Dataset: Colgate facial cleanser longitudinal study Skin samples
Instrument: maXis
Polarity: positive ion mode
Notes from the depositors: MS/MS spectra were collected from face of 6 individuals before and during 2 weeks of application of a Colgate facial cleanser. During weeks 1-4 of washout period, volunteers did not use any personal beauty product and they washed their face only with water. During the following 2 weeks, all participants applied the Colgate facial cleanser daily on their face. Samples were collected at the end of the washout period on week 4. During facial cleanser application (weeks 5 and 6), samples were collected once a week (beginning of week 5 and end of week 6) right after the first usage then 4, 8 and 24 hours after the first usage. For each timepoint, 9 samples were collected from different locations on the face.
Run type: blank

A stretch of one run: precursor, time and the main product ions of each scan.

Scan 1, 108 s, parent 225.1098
'98.961' '1282',
'137.132' '1670',
'153.094' '1121',
'167.121' '1327',
'191.177' '1258',
'207.098' '1144',
'207.143' '1899',
'208.104' '1121',
'209.117' '1578',
'225.112' '9999'

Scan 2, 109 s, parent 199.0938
'85.068' '2881',
'163.111' '1622',
'181.090' '464',
'182.092' '1788',
'182.117' '1854',
'199.097' '9999'

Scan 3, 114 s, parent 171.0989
'155.116' '1804',
'171.098' '9999'

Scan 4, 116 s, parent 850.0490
'197.068' '574',
'245.951' '783',
'359.949' '999',
'471.970' '626',
'543.958' '1186',
'563.962' '604',
'675.984' '1200',
'808.002' '9999',
'809.003' '1245',
'850.043' '4138'

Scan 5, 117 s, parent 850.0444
'185.081' '593',
'245.936' '791',
'333.123' '657',
'431.957' '839',
'583.970' '593',
'655.977' '918',
'675.994' '2309',
'808.006' '9999',
'809.007' '2002',
'850.051' '4841'

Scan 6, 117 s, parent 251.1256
'181.051' '7027',
'188.090' '4730',
'217.120' '9999',
'219.032' '7027',
'232.994' '7297',
'233.151' '6892',
'235.186' '4865',
'238.053' '5000'

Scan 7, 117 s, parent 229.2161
'133.064' '2171',
'135.109' '2507',
'163.942' '2202',
'171.094' '2783',
'173.117' '2018',
'175.116' '1682',
'186.954' '2324',
'210.114' '2048',
'211.144' '1651',
'229.213' '9999'

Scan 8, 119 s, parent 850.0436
'339.948' '715',
'523.952' '785',
'563.954' '941',
'563.997' '608',
'656.983' '785',
'675.976' '1351',
'701.186' '630',
'808.002' '9999',
'809.002' '1606',
'850.046' '3462'

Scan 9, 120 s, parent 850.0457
'291.098' '532',
'299.930' '484',
'300.905' '553',
'320.921' '581',
'391.112' '498',
'474.957' '712',
'675.990' '1279',
'808.000' '9999',
'808.997' '1673',
'850.045' '5761'

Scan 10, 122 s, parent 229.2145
'117.092' '9999',
'149.063' '7499',
'167.069' '7062',
'167.140' '7281',
'185.073' '3585',
'186.959' '5107',
'191.160' '2174',
'211.055' '5758',
'211.132' '4888',
'213.080' '5866'

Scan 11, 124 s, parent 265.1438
'108.017' '1330',
'145.101' '1507',
'172.088' '1396',
'187.119' '1841',
'203.110' '1463',
'211.116' '1730',
'217.120' '1551',
'223.107' '1374',
'247.123' '2151',
'265.146' '9999'

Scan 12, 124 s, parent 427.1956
'157.047' '878',
'159.114' '911',
'213.054' '994',
'219.135' '944',
'229.121' '1722',
'247.130' '2450',
'265.141' '9999',
'266.143' '2367',
'303.182' '944',
'384.078' '1109'

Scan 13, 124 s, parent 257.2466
'101.058' '7373',
'111.113' '5352',
'123.083' '9999',
'163.076' '6765',
'165.063' '7977',
'173.145' '7575',
'183.096' '7877',
'197.191' '5759',
'238.227' '6262',
'239.192' '8887'

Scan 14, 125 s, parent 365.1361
'167.077' '1811',
'169.050' '1352',
'171.099' '893',
'181.054' '966',
'225.082' '1522',
'273.106' '1787',
'287.020' '1183',
'347.193' '1352',
'363.106' '2680',
'365.138' '9999'

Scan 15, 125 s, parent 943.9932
'185.089' '1534',
'317.115' '1219',
'334.102' '1310',
'371.054' '1241',
'373.078' '1489',
'379.087' '1648',
'499.139' '1332',
'501.157' '4267',
'505.072' '1265',
'943.994' '9999'

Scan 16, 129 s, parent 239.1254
'96.043' '1719',
'133.103' '2370',
'137.017' '2510',
'163.077' '2096',
'164.078' '1409',
'221.124' '1649',
'237.109' '1821',
'239.129' '9999'

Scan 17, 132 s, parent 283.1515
'85.096' '1150',
'121.101' '1233',
'163.151' '1350',
'164.157' '1083',
'195.033' '1150',
'237.232' '1733',
'243.234' '2199',
'264.089' '1000',
'265.128' '983',
'283.149' '9999'

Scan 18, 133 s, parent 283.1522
'141.055' '4257',
'156.138' '4393',
'166.112' '6421',
'192.074' '5947',
'193.082' '4325',
'199.063' '4257',
'209.090' '4325',
'249.142' '4257',
'265.145' '8108',
'281.135' '9999'

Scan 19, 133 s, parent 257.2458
'135.115' '3653',
'137.061' '5768',
'163.083' '2858',
'165.088' '9999',
'166.097' '2910',
'205.121' '3808',
'209.123' '3016',
'238.234' '3175',
'239.092' '2910',
'241.140' '2434'

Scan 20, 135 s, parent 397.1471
'179.090' '1261',
'211.088' '1504',
'215.135' '1659',
'221.970' '1394',
'223.997' '1681',
'263.086' '1858',
'265.134' '1172',
'303.179' '1327',
'305.138' '1305',
'397.147' '9999'

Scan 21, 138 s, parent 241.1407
'125.058' '945',
'125.095' '1178',
'205.121' '1191',
'207.141' '1450',
'221.023' '790',
'223.131' '907',
'223.212' '1218',
'225.156' '1023',
'235.079' '1191',
'241.140' '9999'

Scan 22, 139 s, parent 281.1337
'126.089' '1924',
'129.091' '2334',
'165.052' '1734',
'172.074' '2302',
'197.122' '2588',
'205.055' '1893',
'237.226' '3027',
'265.141' '1640',
'265.264' '1672',
'281.136' '9999'

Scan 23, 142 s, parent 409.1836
'218.074' '718',
'226.111' '1468',
'227.015' '1285',
'231.064' '1018',
'251.118' '734',
'279.159' '968',
'323.171' '885',
'353.159' '851',
'369.129' '835',
'409.178' '9999'

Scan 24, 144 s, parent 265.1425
'136.052' '1770',
'161.099' '1241',
'175.039' '1167',
'187.075' '1988',
'207.067' '1387',
'211.055' '1332',
'247.134' '1167',
'249.108' '9999',
'249.170' '1167',
'265.139' '9833'

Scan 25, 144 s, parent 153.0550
'109.976' '497',
'125.059' '5263',
'134.097' '2135',
'153.056' '9999'

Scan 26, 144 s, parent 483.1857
'137.065' '5616',
'167.074' '5369',
'225.106' '4011',
'269.066' '4442',
'283.152' '5680',
'299.156' '5182',
'343.106' '9999',
'349.105' '4381',
'395.171' '4381',
'424.068' '4442'

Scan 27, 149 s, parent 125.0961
'83.051' '1780',
'107.086' '1545',
'125.094' '9999'

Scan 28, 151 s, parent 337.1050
'123.119' '1146',
'183.064' '942',
'231.095' '586',
'263.125' '764',
'284.192' '573',
'286.178' '624',
'301.164' '815',
'306.102' '510',
'335.148' '815',
'337.105' '9999'

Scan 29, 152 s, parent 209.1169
'109.100' '2280',
'119.052' '3596',
'129.097' '2368',
'149.058' '9999',
'149.138' '2544',
'151.072' '2456',
'151.108' '2588',
'173.101' '2895',
'173.129' '2676',
'185.023' '2895'

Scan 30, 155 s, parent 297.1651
'113.056' '1260',
'115.042' '1222',
'147.067' '1203',
'151.115' '1278',
'222.146' '1504',
'239.233' '2048',
'256.228' '2780',
'257.247' '5449',
'277.111' '1296',
'297.164' '9999'

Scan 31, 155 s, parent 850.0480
'236.956' '669',
'359.952' '570',
'360.933' '578',
'543.964' '950',
'563.954' '662',
'605.220' '1110',
'695.995' '578',
'808.005' '9999',
'809.012' '2783',
'850.044' '3064'

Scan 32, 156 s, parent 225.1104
'99.043' '2043',
'101.058' '1950',
'111.118' '2878',
'115.071' '1703',
'167.104' '1795',
'179.109' '1888',
'182.990' '2322',
'207.132' '2013',
'208.140' '2106',
'225.108' '9999'

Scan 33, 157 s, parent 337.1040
'99.076' '840',
'173.059' '940',
'233.084' '912',
'275.142' '684',
'279.241' '684',
'313.145' '769',
'319.170' '1254',
'333.188' '883',
'335.144' '741',
'337.103' '9999'

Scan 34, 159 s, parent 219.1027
'129.067' '1150',
'141.068' '1438',
'157.065' '1661',
'158.074' '3291',
'159.080' '1166',
'169.063' '1102',
'189.094' '2475',
'201.091' '3115',
'203.128' '1022',
'219.099' '9999'

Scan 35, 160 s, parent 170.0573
'95.083' '1115',
'133.094' '1455',
'143.106' '1247',
'151.074' '227',
'151.117' '794',
'155.022' '908',
'156.036' '699',
'156.057' '1096',
'170.056' '9999'

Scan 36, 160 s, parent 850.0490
'285.083' '557',
'411.939' '679',
'523.947' '580',
'564.215' '641',
'605.211' '816',
'655.965' '862',
'675.977' '1639',
'807.998' '9999',
'808.997' '1899',
'850.051' '5292'

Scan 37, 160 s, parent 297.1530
'99.042' '4033',
'152.070' '4807',
'199.074' '4033',
'211.080' '4254',
'225.086' '4971',
'237.024' '4033',
'257.251' '9999',
'260.033' '3922',
'279.141' '6243',
'281.131' '7293'

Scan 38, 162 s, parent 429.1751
'175.073' '988',
'179.055' '2308',
'201.078' '801',
'219.106' '743',
'221.120' '693',
'233.117' '4277',
'234.123' '844',
'251.127' '9999',
'252.123' '1551',
'253.134' '1457'

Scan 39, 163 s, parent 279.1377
'181.049' '3409',
'192.090' '3751',
'211.073' '4262',
'218.056' '4317',
'231.115' '4715',
'234.092' '3751',
'237.092' '9999',
'238.102' '4660',
'243.157' '3636',
'277.151' '3522'

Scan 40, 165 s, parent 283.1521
'165.089' '1299',
'167.144' '1404',
'177.092' '1351',
'219.146' '1544',
'237.076' '1492',
'243.230' '1421',
'251.115' '2473',
'265.138' '1561',
'265.180' '1719',
'283.150' '9999'

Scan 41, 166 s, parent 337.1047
'143.102' '1048',
'207.116' '1135',
'211.005' '903',
'231.095' '917',
'249.143' '1412',
'273.141' '975',
'277.139' '1033',
'321.095' '917',
'335.191' '1063',
'337.100' '9999'

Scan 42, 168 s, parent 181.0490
'123.079' '166',
'136.118' '507',
'137.062' '597',
'151.918' '189',
'153.053' '900',
'163.111' '287',
'171.066' '529',
'181.047' '9999'

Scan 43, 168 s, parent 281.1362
'109.063' '1803',
'121.029' '1803',
'123.083' '1827',
'207.180' '2395',
'212.085' '1852',
'225.110' '2296',
'251.123' '2617',
'265.251' '2617',
'279.128' '2049',
'281.132' '9999'

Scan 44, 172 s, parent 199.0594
'140.048' '7870',
'153.072' '1753',
'155.072' '7626',
'178.056' '1409',
'181.052' '1993',
'181.126' '2680',
'182.164' '2234',
'183.100' '3093',
'199.062' '9999'

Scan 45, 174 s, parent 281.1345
'117.075' '9598',
'119.084' '9867',
'125.061' '9735',
'133.046' '6932',
'162.143' '7465',
'178.944' '7465',
'223.076' '7333',
'245.121' '8801',
'247.162' '8267',
'265.175' '9999'

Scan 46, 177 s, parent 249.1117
'109.064' '5727',
'159.081' '4615',
'165.092' '4188',
'171.081' '5129',
'174.066' '5555',
'175.107' '5468',
'187.073' '6496',
'190.092' '4786',
'201.061' '9999',
'204.081' '6237'

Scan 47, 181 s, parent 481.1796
'137.059' '8105',
'138.063' '3454',
'183.067' '2600',
'234.063' '3120',
'265.090' '7216',
'267.159' '2629',
'285.110' '4985',
'297.119' '9999',
'336.180' '2629',
'433.183' '2812'

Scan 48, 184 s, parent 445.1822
'99.046' '7211',
'123.039' '9651',
'169.077' '7439',
'171.103' '7794',
'180.060' '8370',
'201.047' '7673',
'233.123' '9999',
'235.129' '8840',
'325.184' '7908',
'413.265' '7673'

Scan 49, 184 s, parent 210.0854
'105.033' '1520',
'134.036' '1445',
'147.121' '1332',
'175.117' '1989',
'177.054' '5798',
'181.047' '1613',
'181.081' '1763',
'191.071' '9999',
'192.070' '1482',
'210.083' '7655'

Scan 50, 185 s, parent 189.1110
'97.097' '329',
'101.094' '823',
'125.096' '683',
'135.086' '617',
'143.107' '626',
'144.979' '535',
'171.099' '2041',
'173.004' '428',
'189.110' '9999'

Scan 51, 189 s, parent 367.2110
'161.055' '1619',
'183.101' '1639',
'251.128' '2380',
'277.146' '2540',
'307.149' '2180',
'309.168' '3318',
'346.230' '1659',
'351.215' '2899',
'365.139' '3979',
'365.196' '9999'

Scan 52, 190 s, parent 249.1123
'159.081' '5546',
'189.091' '3445',
'189.133' '5460',
'204.084' '3528',
'206.091' '5627',
'208.130' '4116',
'213.105' '4368',
'230.138' '1932',
'231.139' '9999',
'233.117' '4786'

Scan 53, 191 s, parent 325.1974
'123.040' '1485',
'129.070' '1714',
'154.129' '1523',
'205.133' '1523',
'263.116' '1543',
'271.172' '2380',
'277.134' '1695',
'285.274' '1695',
'307.155' '2095',
'325.198' '9999'

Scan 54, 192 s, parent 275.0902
'89.058' '1191',
'107.051' '9184',
'109.051' '1215',
'113.091' '1565',
'121.063' '1612',
'122.067' '1869',
'201.133' '1589',
'247.104' '1776',
'258.119' '1636',
'275.088' '9999'

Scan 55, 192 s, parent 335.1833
'221.086' '609',
'239.124' '687',
'301.174' '809',
'301.209' '631',
'307.090' '709',
'319.155' '731',
'319.293' '786',
'333.124' '1484',
'333.165' '1030',
'335.184' '9999'

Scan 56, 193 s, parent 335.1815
'109.102' '915',
'150.061' '587',
'179.075' '892',
'203.067' '798',
'221.132' '646',
'276.140' '739',
'281.174' '1162',
'283.096' '727',
'318.159' '622',
'335.182' '9999'

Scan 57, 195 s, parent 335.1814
'131.070' '7521',
'145.089' '9999',
'190.108' '5565',
'191.092' '6594',
'213.127' '5978',
'247.168' '7007',
'278.144' '5565',
'281.160' '6594',
'299.192' '6594',
'333.185' '9789'

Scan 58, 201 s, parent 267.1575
'95.083' '1357',
'127.077' '1339',
'129.061' '1107',
'170.058' '982',
'173.131' '1910',
'191.110' '1660',
'223.133' '1036',
'226.988' '1232',
'249.146' '4804',
'267.155' '9999'

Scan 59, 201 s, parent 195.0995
'119.082' '6337',
'121.104' '6337',
'149.095' '9999',
'171.003' '6899',
'171.958' '8307'

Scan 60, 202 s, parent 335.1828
'165.125' '741',
'189.017' '881',
'193.113' '766',
'215.081' '1073',
'276.123' '779',
'317.136' '932',
'317.182' '894',
'320.168' '920',
'333.166' '779',
'335.181' '9999'

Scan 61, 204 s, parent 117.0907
'87.043' '473',
'89.061' '2500',
'117.092' '9999'

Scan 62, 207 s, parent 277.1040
'95.050' '1725',
'165.126' '1482',
'174.089' '1778',
'177.097' '1564',
'205.087' '2210',
'259.128' '2507',
'259.188' '3342',
'270.993' '1617',
'275.151' '1510',
'277.107' '9999'

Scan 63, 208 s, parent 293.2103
'119.089' '5662',
'123.084' '4037',
'133.048' '5242',
'139.077' '5061',
'183.102' '5000',
'216.123' '4518',
'217.160' '7713',
'230.040' '4576',
'276.209' '6805',
'293.208' '9999'

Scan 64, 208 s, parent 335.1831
'107.051' '1687',
'159.110' '1736',
'165.097' '2029',
'165.124' '2127',
'178.086' '1784',
'181.085' '1833',
'183.134' '1711',
'226.081' '1907',
'333.167' '1833',
'335.180' '9999'

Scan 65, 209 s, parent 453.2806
'151.069' '1080',
'195.099' '1095',
'219.145' '1095',
'251.124' '1494',
'264.071' '1050',
'265.144' '1065',
'393.224' '1731',
'435.264' '1568',
'451.266' '6166',
'453.279' '9999'

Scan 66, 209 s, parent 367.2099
'100.050' '3037',
'152.071' '1801',
'213.157' '1908',
'223.096' '1855',
'241.148' '2151',
'265.148' '2554',
'349.195' '6319',
'365.123' '4948',
'365.147' '3254',
'365.188' '9999'

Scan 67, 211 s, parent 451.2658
'141.073' '695',
'179.106' '768',
'181.057' '788',
'331.233' '716',
'393.157' '664',
'395.270' '695',
'399.219' '757',
'449.226' '1131',
'449.243' '1110',
'451.270' '9999'

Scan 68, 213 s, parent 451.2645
'181.045' '974',
'213.125' '1039',
'223.090' '948',
'251.125' '1208',
'293.132' '909',
'351.238' '1065',
'363.170' '896',
'449.212' '1974',
'449.253' '2013',
'451.264' '9999'

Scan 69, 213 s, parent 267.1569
'85.066' '724',
'162.132' '490',
'165.130' '543',
'207.140' '511',
'230.157' '437',
'231.133' '479',
'233.192' '649',
'249.108' '543',
'251.200' '426',
'267.154' '9999'

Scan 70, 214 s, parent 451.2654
'185.121' '782',
'207.102' '821',
'222.118' '772',
'297.192' '840',
'331.125' '811',
'333.165' '1349',
'433.254' '1544',
'435.277' '1046',
'449.256' '3313',
'451.268' '9999'

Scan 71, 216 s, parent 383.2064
'107.051' '2810',
'123.042' '1806',
'167.071' '1405',
'217.111' '1588',
'231.156' '1350',
'293.143' '2135',
'309.223' '1295',
'347.199' '2190',
'381.183' '1368',
'383.203' '9999'

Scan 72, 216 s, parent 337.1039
'105.068' '1360',
'181.087' '1861',
'205.091' '1758',
'231.105' '1297',
'259.169' '1422',
'285.189' '1694',
'317.158' '1339',
'317.179' '1527',
'335.182' '5795',
'337.108' '9999'

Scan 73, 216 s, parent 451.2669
'177.055' '692',
'178.061' '729',
'249.142' '892',
'333.168' '701',
'403.198' '829',
'435.232' '810',
'435.263' '801',
'436.262' '674',
'449.249' '2768',
'451.265' '9999'

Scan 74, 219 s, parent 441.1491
'179.106' '8856',
'209.136' '6949',
'241.141' '7236',
'247.175' '7713',
'249.106' '8856',
'254.119' '9999',
'284.150' '6760',
'406.264' '6665',
'422.256' '7426',
'439.228' '7426'

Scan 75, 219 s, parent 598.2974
'159.083' '805',
'163.075' '748',
'167.070' '1761',
'173.141' '985',
'184.072' '9999',
'221.058' '881',
'235.089' '833',
'403.137' '795',
'595.353' '1496',
'598.298' '5756'

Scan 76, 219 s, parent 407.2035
'183.065' '671',
'233.115' '698',
'251.122' '3740',
'265.136' '767',
'293.137' '863',
'359.179' '671',
'389.198' '1116',
'405.190' '1316',
'405.225' '688',
'407.201' '9999'

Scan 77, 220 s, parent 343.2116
'105.032' '2817',
'127.075' '2394',
'155.111' '3203',
'163.078' '9999',
'165.090' '5458',
'166.128' '2817',
'181.053' '3098',
'247.162' '2359',
'311.171' '2464',
'319.106' '2253'

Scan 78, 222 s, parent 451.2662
'125.093' '1056',
'153.091' '1096',
'163.083' '2087',
'203.111' '1282',
'231.135' '1452',
'251.135' '1387',
'353.210' '1030',
'435.266' '1149',
'449.246' '4531',
'451.267' '9999'

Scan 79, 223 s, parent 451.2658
'163.078' '1082',
'171.084' '837',
'177.135' '619',
'191.139' '637',
'251.126' '899',
'275.131' '619',
'301.104' '715',
'433.251' '1291',
'449.249' '4467',
'451.266' '9999'

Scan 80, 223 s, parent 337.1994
'158.114' '846',
'188.090' '836',
'237.146' '713',
'237.180' '1121',
'283.261' '774',
'315.298' '683',
'323.279' '703',
'335.172' '1467',
'335.205' '1284',
'337.199' '9999'

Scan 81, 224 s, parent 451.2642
'109.069' '1291',
'235.127' '994',
'275.023' '679',
'335.180' '901',
'397.227' '715',
'433.250' '1273',
'435.263' '715',
'449.213' '2314',
'449.251' '2137',
'451.268' '9999'

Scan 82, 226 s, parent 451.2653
'125.095' '1166',
'213.123' '1106',
'233.118' '893',
'235.083' '893',
'251.136' '928',
'413.215' '945',
'433.252' '1328',
'449.214' '1455',
'449.251' '4450',
'451.264' '9999'

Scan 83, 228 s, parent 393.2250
'99.044' '839',
'121.025' '907',
'163.110' '873',
'177.122' '839',
'197.121' '884',
'251.118' '907',
'359.218' '907',
'375.277' '839',
'391.209' '3435',
'393.229' '9999'

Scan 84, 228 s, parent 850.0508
'191.068' '756',
'359.952' '716',
'451.954' '710',
'642.231' '802',
'655.971' '743',
'675.984' '1025',
'807.994' '9999',
'809.001' '1355',
'810.028' '671',
'850.041' '4233'

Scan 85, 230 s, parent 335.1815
'171.110' '833',
'177.051' '760',
'199.125' '796',
'200.116' '980',
'225.110' '931',
'226.110' '882',
'297.192' '833',
'333.196' '1164',
'333.217' '1225',
'335.179' '9999'

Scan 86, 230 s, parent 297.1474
'99.082' '2126',
'199.077' '2546',
'223.071' '2383',
'237.089' '4065',
'258.246' '2079',
'261.138' '2126',
'279.138' '5932',
'295.155' '3271',
'295.185' '2873',
'297.144' '9999'

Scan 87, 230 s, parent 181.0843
'135.080' '2285',
'137.104' '3501',
'139.963' '1821',
'141.951' '1250',
'145.105' '2392',
'151.032' '607',
'155.070' '2107',
'159.973' '714',
'181.085' '9999'

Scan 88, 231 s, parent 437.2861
'105.067' '407',
'167.070' '674',
'179.067' '462',
'204.070' '391',
'237.189' '391',
'253.137' '446',
'377.204' '402',
'377.242' '511',
'435.271' '1716',
'437.286' '9999'

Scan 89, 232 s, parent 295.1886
'141.092' '2151',
'203.144' '2759',
'209.116' '9999',
'233.152' '2688',
'275.210' '2473',
'276.160' '2114',
'277.213' '6811',
'293.175' '7133',
'293.256' '2365',
'295.187' '5663'

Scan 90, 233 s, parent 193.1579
'93.069' '3065',
'107.084' '6977',
'115.113' '2594',
'133.104' '1509',
'135.114' '7024',
'146.057' '2735',
'161.059' '4291',
'175.147' '9999',
'176.148' '2310'

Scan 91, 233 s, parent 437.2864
'183.073' '746',
'209.077' '1061',
'251.161' '710',
'355.053' '720',
'378.200' '944',
'405.104' '746',
'419.270' '1385',
'435.234' '2922',
'435.264' '2905',
'437.285' '9999'

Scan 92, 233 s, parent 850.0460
'209.088' '758',
'219.130' '767',
'431.949' '1150',
'541.179' '972',
'563.954' '794',
'675.979' '1694',
'676.985' '963',
'808.005' '9999',
'809.004' '937',
'850.051' '3105'

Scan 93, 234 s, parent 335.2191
'99.043' '870',
'209.156' '856',
'249.108' '843',
'275.045' '988',
'277.176' '2331',
'315.123' '843',
'317.215' '1160',
'319.116' '896',
'333.207' '1369',
'335.217' '9999'

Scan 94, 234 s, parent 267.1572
'109.063' '952',
'120.085' '1221',
'123.088' '1014',
'167.067' '931',
'205.155' '994',
'211.094' '1035',
'223.104' '2236',
'227.149' '1284',
'249.143' '2649',
'267.155' '9999'

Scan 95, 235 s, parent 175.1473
'133.103' '1662',
'157.080' '1551',
'157.121' '1163',
'160.094' '1689',
'175.151' '9999'

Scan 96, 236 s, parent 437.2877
'185.141' '699',
'195.066' '633',
'206.079' '782',
'225.108' '798',
'253.135' '839',
'419.269' '659',
'420.280' '782',
'435.234' '2780',
'435.269' '3662',
'437.286' '9999'

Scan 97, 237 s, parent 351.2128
'107.084' '379',
'183.096' '413',
'241.198' '355',
'251.119' '331',
'293.172' '418',
'299.240' '336',
'317.142' '345',
'349.147' '515',
'349.195' '1990',
'351.213' '9999'

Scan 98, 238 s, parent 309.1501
'143.108' '3012',
'155.106' '2307',
'179.069' '2468',
'184.086' '2468',
'249.180' '2468',
'275.199' '9999',
'291.201' '5190',
'292.219' '2468',
'293.208' '6313',
'307.147' '2307'

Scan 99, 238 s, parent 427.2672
'97.069' '1046',
'165.094' '715',
'207.106' '707',
'208.076' '685',
'227.166' '615',
'231.110' '738',
'233.074' '961',
'241.150' '569',
'351.210' '669',
'427.268' '9999'

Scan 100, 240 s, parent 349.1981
'125.095' '1227',
'175.068' '2007',
'177.091' '1245',
'181.135' '1283',
'207.095' '1171',
'233.109' '1227',
'249.102' '2101',
'293.181' '1245',
'305.204' '1227',
'349.196' '9999'

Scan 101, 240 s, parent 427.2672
'101.059' '2639',
'123.042' '1792',
'125.095' '1839',
'141.096' '2203',
'143.113' '2009',
'205.092' '1767',
'207.142' '3510',
'275.130' '2033',
'325.130' '2179',
'427.265' '9999'

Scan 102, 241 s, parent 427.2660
'95.082' '3105',
'111.081' '3266',
'155.103' '2903',
'175.110' '3547',
'211.096' '2903',
'226.089' '3427',
'243.117' '3225',
'265.137' '3105',
'359.254' '3105',
'427.264' '9999'

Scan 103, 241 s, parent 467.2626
'143.109' '1356',
'165.088' '1435',
'223.131' '1339',
'251.127' '5356',
'252.122' '2376',
'265.145' '3047',
'266.148' '1483',
'465.245' '1835',
'465.280' '2536',
'467.259' '9999'

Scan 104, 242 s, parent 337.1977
'105.035' '771',
'163.080' '550',
'166.077' '705',
'184.063' '561',
'193.125' '925',
'199.134' '628',
'253.174' '738',
'335.218' '1200',
'335.255' '617',
'337.197' '9999'

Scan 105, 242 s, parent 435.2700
'151.044' '437',
'157.105' '556',
'237.119' '437',
'295.193' '616',
'335.181' '759',
'336.189' '419',
'381.257' '502',
'417.269' '460',
'433.252' '1262',
'435.270' '9999'

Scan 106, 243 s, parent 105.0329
'95.046' '1163',
'105.033' '9999'

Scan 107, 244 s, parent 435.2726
'93.070' '589',
'149.059' '589',
'207.098' '696',
'209.130' '643',
'249.149' '643',
'291.163' '581',
'377.241' '1102',
'433.214' '1216',
'433.253' '2968',
'435.269' '9999'

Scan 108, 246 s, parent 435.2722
'163.118' '564',
'180.063' '551',
'193.083' '757',
'227.122' '618',
'298.128' '558',
'335.174' '671',
'401.220' '637',
'417.256' '677',
'433.240' '777',
'435.273' '9999'

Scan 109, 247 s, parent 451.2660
'179.108' '683',
'251.124' '1612',
'261.107' '826',
'293.167' '772',
'309.160' '1700',
'335.178' '710',
'393.226' '615',
'449.242' '1523',
'449.290' '820',
'451.264' '9999'

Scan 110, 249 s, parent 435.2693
'95.087' '610',
'105.066' '738',
'167.076' '552',
'215.124' '604',
'243.166' '482',
'249.079' '488',
'319.199' '501',
'433.183' '520',
'433.248' '1605',
'435.270' '9999'

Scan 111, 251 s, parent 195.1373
'95.086' '1732',
'111.081' '1782',
'117.069' '1534',
'121.098' '1559',
'136.126' '2549',
'149.125' '1238',
'152.116' '1782',
'177.106' '1387',
'177.127' '2228',
'195.136' '9999'

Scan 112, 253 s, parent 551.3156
'184.075' '1274',
'201.116' '1106',
'207.102' '1982',
'251.122' '2883',
'291.156' '1094',
'335.187' '1467',
'433.227' '1634',
'549.254' '1094',
'549.302' '2817',
'551.320' '9999'

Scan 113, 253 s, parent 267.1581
'81.068' '7361',
'147.115' '5971',
'173.122' '5831',
'183.095' '5415',
'198.086' '6666',
'205.190' '6666',
'207.050' '5415',
'233.154' '7361',
'249.143' '9999',
'250.143' '8330'

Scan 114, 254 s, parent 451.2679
'149.093' '1009',
'159.081' '854',
'283.145' '1064',
'309.166' '1651',
'335.202' '898',
'391.214' '898',
'417.258' '1009',
'433.255' '1442',
'449.255' '7851',
'451.265' '9999'

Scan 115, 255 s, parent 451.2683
'227.131' '4030',
'245.137' '2861',
'287.083' '2033',
'309.167' '2580',
'333.165' '2391',
'415.238' '4482',
'419.237' '1864',
'433.259' '2335',
'449.252' '5405',
'451.266' '9999'

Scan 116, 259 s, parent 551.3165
'184.073' '2065',
'267.155' '1738',
'276.131' '1860',
'335.174' '2925',
'341.147' '1595',
'435.230' '2639',
'517.300' '2392',
'549.302' '9999',
'549.363' '2065',
'551.317' '8998'

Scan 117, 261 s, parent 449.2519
'149.101' '2173',
'227.122' '2715',
'245.138' '4221',
'263.166' '2444',
'291.159' '2148',
'413.240' '2593',
'415.231' '3554',
'447.203' '2296',
'447.261' '4887',
'449.247' '9999'

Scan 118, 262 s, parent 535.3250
'118.083' '861',
'161.057' '1296',
'201.134' '1095',
'289.170' '861',
'309.156' '1162',
'379.196' '871',
'419.239' '961',
'459.228' '849',
'533.311' '3252',
'535.325' '9999'
